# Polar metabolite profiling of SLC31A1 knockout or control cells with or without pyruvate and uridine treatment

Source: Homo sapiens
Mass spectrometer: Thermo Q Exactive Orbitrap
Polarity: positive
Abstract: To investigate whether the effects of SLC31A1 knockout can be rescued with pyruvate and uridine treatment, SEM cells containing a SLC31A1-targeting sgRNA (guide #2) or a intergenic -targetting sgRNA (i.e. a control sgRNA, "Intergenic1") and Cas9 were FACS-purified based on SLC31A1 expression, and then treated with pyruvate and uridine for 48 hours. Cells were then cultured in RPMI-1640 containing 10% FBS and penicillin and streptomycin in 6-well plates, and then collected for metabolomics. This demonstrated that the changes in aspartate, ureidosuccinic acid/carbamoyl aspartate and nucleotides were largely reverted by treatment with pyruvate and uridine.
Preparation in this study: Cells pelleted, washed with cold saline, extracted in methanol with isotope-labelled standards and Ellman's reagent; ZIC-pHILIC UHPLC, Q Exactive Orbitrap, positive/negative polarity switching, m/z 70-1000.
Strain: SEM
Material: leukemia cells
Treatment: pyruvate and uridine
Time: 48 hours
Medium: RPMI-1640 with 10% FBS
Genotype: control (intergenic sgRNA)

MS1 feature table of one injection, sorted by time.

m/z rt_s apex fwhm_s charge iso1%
486.863 1133 8.4e4 33 - -
798.743 1133 4.0e4 36 - -
206.943 1133 3.7e4 58 - -
674.741 1134 5.7e4 34 - -
636.790 1134 4.7e4 30 - -
614.805 1134 4.4e4 33 - -
716.824 1134 4.3e4 28 - -
816.780 1134 3.6e4 40 - -
354.894 1134 2.8e4 28 - -
424.863 1136 1.4e5 34 - -
592.801 1136 4.2e4 28 - -
820.728 1136 3.6e4 39 - -
694.840 1136 2.7e4 25 - -
446.845 1137 2.7e5 34 1 6
486.837 1137 1.5e5 31 - -
692.778 1137 7.1e4 39 - -
654.826 1137 5.7e4 31 - -
632.843 1137 5.7e4 33 - -
592.827 1137 5.5e4 30 - -
138.091 1137 4.4e4 102 - -
698.787 1137 4.2e4 28 - -
900.762 1137 3.5e4 37 - -
341.884 1137 3.2e4 25 - -
738.807 1137 3.0e4 30 - -
776.759 1137 2.7e4 31 - -
754.776 1139 4.9e4 28 - -
838.757 1139 4.7e4 33 - -
676.804 1139 4.7e4 23 - -
800.806 1139 2.9e4 23 - -
552.811 1140 1.1e5 30 - -
530.829 1140 5.3e4 31 - -
163.133 1140 5.2e4 101 - -
922.746 1140 3.7e4 30 - -
358.891 1140 2.7e4 26 - -
570.844 1142 6.9e4 36 - -
548.866 1142 5.4e4 34 - -
378.878 1142 2.8e4 28 - -
658.771 1143 3.9e4 31 - -
720.772 1143 3.4e4 28 - -
782.769 1145 3.0e4 30 - -
286.928 1147 4.1e4 47 - -
143.040 1151 2.0e5 37 - -
172.133 1154 9.8e4 113 - -
129.066 1154 2.7e4 95 - -
172.116 1156 3.1e4 89 - -
186.196 1157 3.9e4 99 - -
160.181 1157 2.8e4 70 - -
702.745 1159 2.6e4 25 - -
374.853 1159 2.6e4 49 - -
139.123 1161 3.4e5 31 - -
208.154 1162 4.5e4 105 - -
282.839 1167 7.5e4 33 - -
118.086 1170 3.4e5 22 - -
308.881 1170 3.1e4 45 - -
143.040 1175 2.5e5 23 - -
234.922 1176 3.0e4 42 - -
338.852 1178 2.7e4 45 - -
226.936 1179 4.6e4 67 - -
180.904 1179 2.6e4 27 - -
194.085 1181 3.8e4 55 - -
382.842 1181 2.7e4 39 - -
416.829 1181 2.7e4 33 - -
182.077 1184 9.6e4 64 - -
242.910 1184 3.9e4 47 - -
322.878 1184 3.3e4 47 - -
292.908 1184 3.2e4 73 - -
828.084 1184 3.0e4 14 - -
120.023 1184 3.0e4 49 - -
202.918 1186 4.5e4 42 - -
300.896 1186 3.9e4 44 - -
240.931 1186 2.8e4 50 - -
244.190 1187 9.1e4 104 - -
139.123 1189 3.0e5 17 - -
362.897 1189 6.9e4 31 - -
237.993 1189 5.3e4 31 - -
400.855 1189 3.6e4 31 - -
171.113 1190 2.7e5 122 - -
218.949 1190 8.9e4 55 - -
312.899 1190 6.3e4 33 - -
219.983 1190 4.0e4 39 - -
141.051 1190 3.0e4 39 - -
202.934 1190 2.7e4 42 - -
161.050 1192 2.9e5 64 - -
88.076 1192 2.4e5 22 - -
239.139 1192 1.8e5 93 - -
179.061 1192 1.3e5 55 - -
186.944 1192 7.5e4 39 - -
280.983 1192 2.7e4 16 - -
118.086 1193 3.2e5 27 - -
113.107 1193 1.8e5 11 - -
315.969 1193 9.4e4 23 - -
137.050 1193 8.5e4 47 - -
180.044 1193 7.3e4 69 - -
190.107 1193 4.4e4 93 - -
166.064 1193 4.0e4 73 - -
394.846 1193 2.9e4 30 - -
297.959 1195 8.3e4 23 - -
139.018 1195 5.7e4 70 - -
375.936 1195 5.3e4 14 - -
422.863 1195 4.4e4 25 - -
102.013 1195 3.5e4 55 - -
460.821 1195 3.1e4 34 - -
175.090 1197 4.6e4 102 - -
241.154 1197 4.5e4 77 - -
293.004 1197 3.8e4 17 - -
378.899 1197 3.7e4 14 - -
284.196 1197 2.7e4 23 - -
454.814 1197 2.6e4 20 - -
164.067 1198 2.4e5 72 1 11
296.925 1198 1.7e5 25 - -
221.017 1198 8.1e4 30 - -
119.040 1198 7.2e4 66 - -
273.960 1198 6.8e4 17 - -
438.839 1198 6.4e4 23 1 22
390.876 1198 6.3e4 22 - -
239.027 1198 6.1e4 34 - -
452.880 1198 4.2e4 11 - -
138.055 1198 4.0e4 107 - -
257.038 1198 3.3e4 30 - -
340.914 1198 3.1e4 25 - -
298.993 1198 2.8e4 20 - -
179.990 1198 2.7e4 20 - -
444.845 1198 2.7e4 27 - -
240.142 1198 2.6e4 73 - -
202.922 1198 2.6e4 31 - -
